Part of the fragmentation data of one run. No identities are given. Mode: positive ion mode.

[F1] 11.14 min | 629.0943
117.0908 : 16; 157.1004 : 11; 233.1721 : 9; 313.2010 : 12;
371.2449 : 12; 380.2448 : 29; 380.7497 : 11; 389.2532 : 25;
390.2574 : 9; 409.2668 : 36; 409.7659 : 17; 438.2870 : 26;
438.7942 : 11; 447.2948 : 28; 448.2984 : 13; 467.3029 : 16;
467.8123 : 11; 496.3303 : 22; 496.8322 : 18; 505.3355 : 41;
525.3415 : 11; 545.3737 : 9; 554.8763 : 8; 563.3768 : 29;
564.3903 : 9; 621.4138 : 22; 622.4064 : 11; 629.0938 : 999

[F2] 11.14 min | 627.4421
117.0913 : 634; 157.1050 : 229; 186.1226 : 303; 233.1785 : 342;
273.1892 : 212; 313.1989 : 476; 331.2088 : 277; 371.2415 : 295;
380.2450 : 387; 380.7487 : 331; 389.2522 : 604; 409.2690 : 783;
409.7668 : 225; 438.2894 : 458; 438.7856 : 428; 447.2923 : 999;
448.2965 : 211; 467.3120 : 375; 467.8129 : 416; 496.3214 : 252;
496.8333 : 207; 505.3373 : 754; 525.3478 : 258; 554.8768 : 232;
563.3734 : 726; 621.4165 : 727; 622.4218 : 405; 624.0353 : 932

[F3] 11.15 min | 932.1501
99.0812 : 25; 115.0754 : 12; 117.0903 : 31; 157.1045 : 24;
175.1316 : 19; 184.0738 : 22; 186.1261 : 22; 215.1440 : 13;
233.1738 : 12; 331.2095 : 14; 389.2529 : 29; 447.2935 : 34;
505.3379 : 25; 506.3429 : 13; 563.3762 : 29; 621.4172 : 56;
622.4233 : 13; 679.4644 : 46; 680.4632 : 18; 737.5015 : 37;
738.5073 : 26; 795.5493 : 37; 853.5844 : 27; 911.6251 : 15;
912.6319 : 12; 929.6655 : 18; 930.6201 : 16; 932.1459 : 999

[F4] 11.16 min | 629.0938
117.0899 : 20; 157.1041 : 9; 175.1317 : 10; 186.1247 : 13;
313.1974 : 16; 331.2101 : 10; 351.2288 : 18; 371.2386 : 11;
380.2482 : 32; 380.7493 : 11; 389.2524 : 32; 409.2649 : 31;
438.2861 : 36; 438.7900 : 17; 447.2932 : 30; 448.2933 : 13;
467.3069 : 22; 467.8057 : 15; 496.3328 : 16; 496.8324 : 13;
505.3354 : 37; 506.3382 : 12; 525.3524 : 20; 563.3768 : 40;
564.3797 : 11; 621.4167 : 40; 622.4208 : 11; 629.0945 : 999

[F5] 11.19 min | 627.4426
117.0897 : 301; 175.1360 : 327; 186.1252 : 389; 244.1660 : 193;
322.2026 : 233; 331.2073 : 389; 342.2212 : 190; 351.2268 : 320;
371.2404 : 225; 380.2464 : 629; 380.7527 : 219; 389.2517 : 886;
409.2685 : 580; 409.7669 : 312; 438.2878 : 661; 438.7887 : 326;
447.2904 : 999; 448.2968 : 251; 467.3117 : 569; 467.8115 : 309;
496.3267 : 647; 505.3337 : 770; 506.3416 : 244; 525.3495 : 244;
563.3764 : 668; 621.4195 : 848; 622.4255 : 197; 624.0336 : 453

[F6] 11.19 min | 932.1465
99.0819 : 13; 117.0902 : 16; 157.1037 : 13; 157.1220 : 14;
175.1334 : 15; 186.1237 : 25; 215.1452 : 13; 233.1747 : 16;
244.1662 : 10; 389.2508 : 16; 447.2919 : 30; 505.3377 : 29;
506.3424 : 12; 563.3762 : 39; 564.3829 : 10; 621.4141 : 39;
679.4599 : 30; 680.4630 : 15; 737.5009 : 41; 738.5021 : 12;
795.5436 : 23; 796.5447 : 12; 853.5839 : 17; 911.6199 : 17;
929.1730 : 11; 929.6669 : 19; 930.6316 : 16; 932.1451 : 999

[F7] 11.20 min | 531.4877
185.0489 : 36; 203.0511 : 84; 365.1096 : 274; 366.1047 : 36;
531.4868 : 999

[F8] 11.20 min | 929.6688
99.0811 : 366; 117.0916 : 807; 157.1214 : 443; 175.1325 : 597;
184.0746 : 488; 186.1246 : 455; 215.1479 : 266; 233.1718 : 279;
244.1669 : 225; 273.1876 : 199; 302.2078 : 231; 389.2511 : 358;
447.2953 : 519; 505.3335 : 723; 506.3347 : 199; 563.3761 : 913;
564.3797 : 310; 621.4177 : 751; 622.4232 : 455; 679.4603 : 999;
680.4607 : 229; 737.5022 : 847; 738.5090 : 438; 795.5421 : 816;
853.5832 : 555; 854.5901 : 250; 911.6309 : 315; 929.6577 : 278

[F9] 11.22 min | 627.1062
117.0911 : 503; 157.1029 : 248; 175.1327 : 396; 186.1237 : 266;
233.1761 : 268; 313.1954 : 231; 331.2089 : 370; 351.2266 : 346;
371.2391 : 265; 380.2465 : 613; 380.7543 : 202; 389.2522 : 865;
409.2683 : 999; 409.7670 : 424; 438.2875 : 732; 438.7901 : 384;
447.2920 : 910; 448.2917 : 237; 467.3072 : 708; 496.3341 : 366;
496.8343 : 269; 505.3370 : 899; 525.3482 : 265; 563.3784 : 863;
564.3817 : 226; 621.4183 : 817; 622.4246 : 289; 624.0345 : 711

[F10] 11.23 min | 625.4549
380.2463 : 31; 389.2519 : 40; 393.9697 : 24; 409.2670 : 23;
438.2902 : 32; 447.2932 : 36; 467.3092 : 29; 475.9942 : 22;
477.9876 : 48; 496.3321 : 24; 505.3339 : 33; 540.0052 : 120;
541.0080 : 27; 558.0126 : 35; 563.3779 : 28; 621.4186 : 37;
622.0286 : 999; 623.0316 : 268

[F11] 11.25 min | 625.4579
389.2495 : 35; 393.9725 : 22; 409.2672 : 21; 438.2869 : 34;
447.2919 : 47; 467.3099 : 34; 467.8120 : 23; 475.9927 : 29;
477.9908 : 51; 496.3349 : 25; 496.8329 : 21; 505.3353 : 28;
540.0060 : 135; 541.0109 : 24; 558.0206 : 34; 563.3756 : 25;
621.4167 : 26; 622.0288 : 999; 623.0327 : 256

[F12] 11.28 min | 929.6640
117.0897 : 379; 157.1028 : 215; 157.1249 : 245; 175.1309 : 227;
184.0723 : 999; 186.1252 : 239; 200.1210 : 212; 215.1432 : 241;
233.1717 : 239; 389.2549 : 415; 417.2482 : 211; 447.2930 : 462;
475.2911 : 225; 505.3301 : 190; 533.3278 : 313; 563.3727 : 325;
621.4221 : 363; 649.4049 : 259; 679.4628 : 312; 680.4698 : 271;
707.4639 : 210; 737.5022 : 296; 795.5447 : 217; 796.5504 : 224;
853.5870 : 295; 911.6348 : 267; 928.1478 : 202; 929.6619 : 235

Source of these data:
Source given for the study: food metagenome
Acquired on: maXis
Extract: ethanol
Method: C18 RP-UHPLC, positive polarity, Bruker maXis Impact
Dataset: GFOP - Food - Plate5 meat
